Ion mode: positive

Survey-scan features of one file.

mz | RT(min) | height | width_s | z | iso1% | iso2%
510.501 | 16.09 | 1.0e2 | 9 | - | - | -
512.526 | 16.09 | 9.4e1 | 4 | - | - | -
551.541 | 16.09 | 8.2e1 | 4 | - | - | -
717.714 | 16.09 | 3.8e1 | 4 | - | - | -
486.511 | 16.09 | 3.1e1 | 4 | - | - | -
724.661 | 16.09 | 2.3e1 | 4 | - | - | -
614.576 | 16.10 | 8.9e1 | 7 | - | - | -
702.672 | 16.10 | 5.3e1 | 5 | - | - | -
691.700 | 16.10 | 3.9e1 | 6 | - | - | -
585.631 | 16.10 | 2.3e1 | 4 | - | - | -
158.969 | 16.11 | 6.5e1 | 2 | - | - | -
507.476 | 16.11 | 3.3e1 | 5 | - | - | -
700.667 | 16.12 | 5.9e1 | 4 | - | - | -
615.549 | 16.12 | 5.3e1 | 4 | - | - | -
663.458 | 16.12 | 2.2e1 | 4 | - | - | -
670.638 | 16.13 | 7.4e1 | 10 | - | - | -
647.628 | 16.13 | 7.4e1 | 6 | - | - | -
684.652 | 16.13 | 7.1e1 | 3 | - | - | -
146.986 | 16.13 | 4.6e1 | 4 | - | - | -
511.500 | 16.13 | 4.5e1 | 5 | - | - | -
736.774 | 16.13 | 2.8e1 | 5 | - | - | -
493.441 | 16.13 | 2.4e1 | 5 | - | - | -
534.509 | 16.13 | 1.0e2 | 8 | - | - | -
651.651 | 16.13 | 7.4e1 | 5 | - | - | -
143.970 | 16.13 | 5.1e1 | 3 | - | - | -
547.516 | 16.13 | 4.2e1 | 3 | - | - | -
744.725 | 16.13 | 3.6e1 | 9 | - | - | -
567.566 | 16.14 | 9.9e1 | 9 | - | - | -
619.606 | 16.14 | 8.8e1 | 6 | - | - | -
677.663 | 16.14 | 6.3e1 | 6 | - | - | -
470.467 | 16.14 | 3.7e1 | 6 | - | - | -
752.762 | 16.14 | 2.3e1 | 4 | - | - | -
543.551 | 16.14 | 2.1e1 | 5 | - | - | -
692.708 | 16.15 | 8.2e1 | 9 | - | - | -
496.493 | 16.15 | 7.5e1 | 9 | - | - | -
720.748 | 16.15 | 4.9e1 | 4 | - | - | -
559.484 | 16.15 | 4.0e1 | 3 | - | - | -
514.548 | 16.15 | 3.9e1 | 4 | - | - | -
577.550 | 16.16 | 7.2e1 | 6 | - | - | -
570.595 | 16.16 | 6.2e1 | 5 | - | - | -
661.647 | 16.16 | 6.1e1 | 8 | - | - | -
482.479 | 16.16 | 4.5e1 | 5 | - | - | -
711.628 | 16.16 | 1.9e1 | 3 | - | - | -
706.716 | 16.17 | 5.4e1 | 3 | - | - | -
490.423 | 16.17 | 2.4e1 | 4 | - | - | -
598.559 | 16.18 | 5.0e1 | 4 | - | - | -
528.559 | 16.18 | 4.5e1 | 4 | - | - | -
547.496 | 16.18 | 4.3e1 | 6 | - | - | -
141.984 | 16.18 | 3.6e1 | 4 | - | - | -
626.546 | 16.18 | 3.2e1 | 7 | - | - | -
690.696 | 16.18 | 7.8e1 | 5 | - | - | -
158.969 | 16.18 | 7.2e1 | 5 | - | - | -
537.527 | 16.18 | 6.7e1 | 10 | - | - | -
704.709 | 16.19 | 7.6e1 | 7 | - | - | -
506.468 | 16.19 | 5.1e1 | 4 | - | - | -
671.633 | 16.19 | 4.9e1 | 5 | - | - | -
707.705 | 16.19 | 4.5e1 | 7 | - | - | -
111.523 | 16.19 | 3.4e1 | 8 | - | - | -
574.531 | 16.20 | 9.5e1 | 13 | - | - | -
581.582 | 16.20 | 9.5e1 | 7 | - | - | -
480.453 | 16.20 | 5.9e1 | 8 | - | - | -
566.902 | 16.20 | 3.5e1 | 4 | - | - | -
129.990 | 16.20 | 3.3e1 | 4 | - | - | -
642.600 | 16.21 | 8.2e1 | 5 | - | - | -
656.624 | 16.21 | 7.8e1 | 10 | - | - | -
139.993 | 16.21 | 6.0e1 | 4 | - | - | -
716.696 | 16.21 | 6.0e1 | 6 | - | - | -
714.697 | 16.21 | 5.9e1 | 6 | - | - | -
535.499 | 16.21 | 5.4e1 | 6 | - | - | -
497.496 | 16.21 | 3.7e1 | 5 | - | - | -
182.968 | 16.21 | 2.2e1 | 4 | - | - | -
510.509 | 16.22 | 1.0e2 | 4 | - | - | -
551.546 | 16.22 | 8.1e1 | 8 | - | - | -
732.736 | 16.22 | 4.1e1 | 4 | - | - | -
487.383 | 16.22 | 2.9e1 | 5 | - | - | -
471.345 | 16.22 | 1.7e1 | 4 | - | - | -
558.518 | 16.23 | 5.2e1 | 7 | - | - | -
658.625 | 16.24 | 8.8e1 | 4 | - | - | -
637.638 | 16.24 | 8.4e1 | 7 | - | - | -
572.530 | 16.24 | 6.7e1 | 7 | - | - | -
605.591 | 16.24 | 9.8e1 | 18 | - | - | -
508.484 | 16.24 | 7.0e1 | 4 | - | - | -
519.474 | 16.24 | 3.3e1 | 5 | - | - | -
739.709 | 16.24 | 1.8e1 | 4 | - | - | -
355.280 | 16.24 | 1.6e1 | 5 | - | - | -
621.618 | 16.25 | 1.1e2 | 11 | - | - | -
674.665 | 16.25 | 1.0e2 | 9 | - | - | -
569.590 | 16.25 | 7.0e1 | 5 | - | - | -
494.485 | 16.25 | 5.0e1 | 4 | - | - | -
136.024 | 16.25 | 2.3e1 | 4 | - | - | -
384.350 | 16.25 | 2.2e1 | 5 | - | - | -
537.941 | 16.25 | 1.6e1 | 4 | - | - | -
603.567 | 16.26 | 7.9e1 | 7 | - | - | -
645.610 | 16.26 | 6.8e1 | 8 | - | - | -
708.692 | 16.26 | 5.1e1 | 3 | - | - | -
633.162 | 16.26 | 4.5e1 | 3 | - | - | -
434.317 | 16.26 | 4.4e1 | 4 | - | - | -
655.646 | 16.26 | 3.6e1 | 5 | - | - | -
112.517 | 16.26 | 1.8e1 | 4 | - | - | -
678.684 | 16.27 | 9.0e1 | 7 | - | - | -
